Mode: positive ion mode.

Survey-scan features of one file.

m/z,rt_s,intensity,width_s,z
322.983,144,7.3e1,4,-
381.057,144,7.1e1,3,-
360.123,144,3.9e1,6,-
203.034,144,3.8e1,3,-
163.041,145,1.1e2,4,-
183.967,145,5.9e1,5,-
181.057,145,5.0e1,3,-
365.083,145,4.4e1,3,-
547.106,145,3.8e1,3,-
197.045,145,8.4e1,4,-
146.059,145,6.2e1,3,-
576.058,145,6.0e1,2,-
397.016,145,4.5e1,3,-
302.113,145,3.9e1,5,-
343.037,146,7.4e1,3,-
322.103,146,5.0e1,4,-
125.021,147,1.0e2,3,-
358.998,147,7.6e1,3,-
500.171,147,6.0e1,3,-
143.034,147,4.4e1,4,-
357.996,147,6.6e1,5,-
138.052,147,6.6e1,4,-
111.043,148,4.7e1,3,-
128.950,151,5.5e1,20,-
343.002,151,4.8e1,3,-
127.037,151,1.4e2,4,-
327.042,151,1.4e2,4,-
341.998,151,7.3e1,3,-
109.026,151,5.7e1,4,-
599.148,151,4.6e1,2,-
311.071,152,1.1e2,4,-
186.955,152,5.0e1,8,-
141.957,153,8.7e1,22,-
454.159,153,1.4e2,3,-
236.126,154,6.6e1,4,-
131.048,154,6.6e1,3,-
486.203,154,5.7e1,4,-
149.057,154,4.8e1,3,-
121.082,155,9.6e1,4,-
394.193,156,7.0e1,3,-
342.111,156,4.6e1,3,-
358.083,156,1.2e2,6,-
320.128,157,4.0e1,10,-
373.015,158,5.1e1,3,-
365.184,158,4.8e1,3,-
112.074,158,4.2e1,4,-
1002.152,158,6.8e1,2,-
412.025,158,6.1e1,4,-
657.116,158,5.7e1,4,1
137.021,159,9.5e1,4,1
686.076,159,7.8e1,4,-
341.039,159,5.9e1,4,-
252.071,159,5.4e1,2,-
590.049,159,1.4e2,3,-
227.099,159,4.9e1,3,-
178.088,161,7.2e1,3,-
162.054,161,7.0e1,4,-
194.082,161,6.0e1,2,-
225.071,164,6.1e1,3,-
479.044,164,4.8e1,3,-
282.973,165,7.2e1,4,-
186.954,165,4.8e1,10,-
253.059,165,4.8e1,3,-
206.041,165,6.9e1,3,-
279.129,166,3.9e1,4,-
299.050,168,5.0e1,4,-
174.968,169,6.0e1,6,-
314.006,169,4.3e1,3,-
453.052,169,8.6e1,4,-
794.101,169,6.6e1,3,-
367.112,169,4.9e1,2,-
536.017,169,4.2e1,3,-
225.071,170,6.3e1,4,-
170.097,170,5.6e1,3,-
158.001,171,8.4e1,34,-
355.106,172,1.2e2,3,-
130.965,173,8.4e1,30,-
319.126,174,8.3e1,4,-
695.171,175,1.5e2,3,-
441.986,175,1.3e2,4,-
388.067,175,6.1e1,3,-
362.028,176,1.4e2,3,-
332.067,176,1.0e2,4,-
344.026,176,8.9e1,2,-
148.058,176,5.1e1,3,-
440.979,176,3.9e1,4,-
746.226,177,5.1e1,3,-
454.125,177,4.9e1,4,-
434.006,179,1.2e2,3,-
244.973,179,6.9e1,3,-
284.991,179,6.6e1,4,-
239.144,181,1.1e2,4,-
141.957,181,8.2e1,24,-
130.063,182,9.9e1,2,-
298.092,184,1.3e2,3,-
438.096,184,6.1e1,4,-
476.968,184,5.1e1,4,-
763.142,184,5.0e1,3,-
162.038,185,1.5e2,3,-
132.046,185,1.1e2,3,-
